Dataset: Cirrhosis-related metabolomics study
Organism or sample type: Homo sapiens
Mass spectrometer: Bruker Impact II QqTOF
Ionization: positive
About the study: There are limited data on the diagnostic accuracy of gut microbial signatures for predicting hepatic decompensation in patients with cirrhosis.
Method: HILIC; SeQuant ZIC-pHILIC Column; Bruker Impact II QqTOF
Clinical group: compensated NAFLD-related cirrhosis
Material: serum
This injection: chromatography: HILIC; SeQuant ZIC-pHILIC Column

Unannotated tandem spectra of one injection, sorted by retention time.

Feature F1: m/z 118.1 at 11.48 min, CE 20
118.1 999

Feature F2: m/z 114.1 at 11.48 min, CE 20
70.1 999

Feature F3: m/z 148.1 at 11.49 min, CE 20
84.0 999

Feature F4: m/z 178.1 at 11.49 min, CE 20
118.1 999

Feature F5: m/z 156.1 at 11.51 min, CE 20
68.1 34
82.1 116
83.1 232
93.0 158
95.1 79
99.0 59
110.1 999
111.1 66
156.1 113

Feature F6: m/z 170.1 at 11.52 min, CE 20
83.1 164
96.1 276
97.1 137
109.1 178
124.1 999
125.1 137
170.1 150

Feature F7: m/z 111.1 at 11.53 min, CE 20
83.1 999

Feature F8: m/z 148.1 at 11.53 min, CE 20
84.0 999
102.1 258
130.1 303

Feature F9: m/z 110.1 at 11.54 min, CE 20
93.0 999

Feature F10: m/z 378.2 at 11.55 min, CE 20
216.1 573
378.2 999

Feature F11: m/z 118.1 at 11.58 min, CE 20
118.1 999

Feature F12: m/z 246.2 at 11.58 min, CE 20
88.1 328
246.2 999

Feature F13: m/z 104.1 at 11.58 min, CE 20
104.1 999

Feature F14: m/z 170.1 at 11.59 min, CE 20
83.1 186
96.1 299
109.1 249
124.1 999
170.1 194

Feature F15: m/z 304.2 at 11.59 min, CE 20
304.2 999

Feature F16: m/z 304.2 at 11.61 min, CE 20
175.1 462
304.2 999

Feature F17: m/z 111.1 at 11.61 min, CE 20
82.1 999
83.1 852

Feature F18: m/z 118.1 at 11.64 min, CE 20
118.1 999

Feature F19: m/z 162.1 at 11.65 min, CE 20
162.1 999

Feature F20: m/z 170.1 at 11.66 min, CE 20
96.1 215
109.1 160
124.1 999
125.1 110
170.1 117

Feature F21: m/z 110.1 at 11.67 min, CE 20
82.1 999

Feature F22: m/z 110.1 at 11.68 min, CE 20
82.1 981
83.1 999
110.1 929

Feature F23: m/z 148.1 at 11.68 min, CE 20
84.0 999
130.1 282

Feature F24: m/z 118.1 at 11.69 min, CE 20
118.1 999

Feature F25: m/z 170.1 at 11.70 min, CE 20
83.1 190
96.1 231
97.1 153
109.1 145
124.1 999
170.1 176

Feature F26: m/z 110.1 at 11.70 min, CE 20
82.1 999
83.1 643

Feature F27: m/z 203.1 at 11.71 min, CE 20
101.0 999
119.0 948

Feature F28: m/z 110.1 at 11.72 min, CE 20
82.1 827
83.1 999

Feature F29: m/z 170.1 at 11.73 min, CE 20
83.1 249
96.1 332
109.1 221
124.1 999
170.1 218

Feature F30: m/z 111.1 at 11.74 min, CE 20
82.1 999

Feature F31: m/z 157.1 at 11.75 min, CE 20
82.1 82
83.1 186
93.0 119
95.1 78
99.0 33
110.1 999
111.1 57

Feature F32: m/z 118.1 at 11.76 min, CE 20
118.1 999

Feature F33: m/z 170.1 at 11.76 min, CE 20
83.1 154
96.1 183
97.1 119
109.1 251
124.1 999
170.1 180

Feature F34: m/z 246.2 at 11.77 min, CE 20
88.1 293
246.2 999

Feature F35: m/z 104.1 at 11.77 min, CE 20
104.1 999

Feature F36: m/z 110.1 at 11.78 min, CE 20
82.1 999
83.1 793

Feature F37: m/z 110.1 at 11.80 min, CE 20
82.1 908
83.1 999
110.1 719

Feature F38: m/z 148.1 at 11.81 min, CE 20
84.0 999

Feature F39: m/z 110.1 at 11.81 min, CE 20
82.1 825
83.1 999
110.1 649

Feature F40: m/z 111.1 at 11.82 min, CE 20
82.1 999
83.1 915
111.1 677

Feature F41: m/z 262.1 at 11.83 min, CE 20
70.1 905
99.0 999
116.1 952

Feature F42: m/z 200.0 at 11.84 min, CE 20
99.0 830
119.0 999

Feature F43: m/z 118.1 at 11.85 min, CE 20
118.1 999

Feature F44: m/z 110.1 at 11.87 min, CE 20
82.1 999
83.1 653
110.1 566

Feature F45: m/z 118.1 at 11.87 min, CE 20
118.1 999

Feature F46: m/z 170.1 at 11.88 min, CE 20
83.1 254
96.1 600
109.1 448
124.1 999
170.1 264

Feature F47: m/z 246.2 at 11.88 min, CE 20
70.1 210
88.1 223
246.2 999

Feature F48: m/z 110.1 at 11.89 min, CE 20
81.0 477
82.1 770
83.1 999

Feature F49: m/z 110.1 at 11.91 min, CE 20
82.1 894
83.1 921
110.1 999

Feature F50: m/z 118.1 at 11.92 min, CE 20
118.1 999

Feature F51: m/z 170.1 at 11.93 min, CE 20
96.1 314
109.1 237
124.1 999
170.1 240

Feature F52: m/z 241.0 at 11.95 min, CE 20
74.0 402
74.0 460
120.0 999
122.0 491
152.0 548

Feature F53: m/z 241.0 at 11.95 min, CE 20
74.0 323
74.0 562
120.0 999
122.0 594
152.0 879

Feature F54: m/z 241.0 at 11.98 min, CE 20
74.0 609
120.0 999
122.0 386
152.0 756

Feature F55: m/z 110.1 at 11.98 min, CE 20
81.0 365
82.1 999
83.1 691

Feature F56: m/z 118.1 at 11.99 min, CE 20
118.1 999

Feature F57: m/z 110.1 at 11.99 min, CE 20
81.0 440
82.1 852
83.1 999
93.0 456
110.1 381

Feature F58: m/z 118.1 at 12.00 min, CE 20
118.1 999

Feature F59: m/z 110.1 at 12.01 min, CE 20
82.1 999
83.1 759
93.0 552

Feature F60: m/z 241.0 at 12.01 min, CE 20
74.0 384
74.0 705
120.0 999
122.0 605
152.0 908
241.0 244

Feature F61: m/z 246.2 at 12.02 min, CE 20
88.1 152
246.2 999

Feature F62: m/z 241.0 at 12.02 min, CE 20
74.0 356
74.0 721
120.0 999
122.0 639
152.0 770
241.0 216

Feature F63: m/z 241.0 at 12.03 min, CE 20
74.0 371
74.0 576
120.0 999
122.0 331
152.0 589
241.0 168
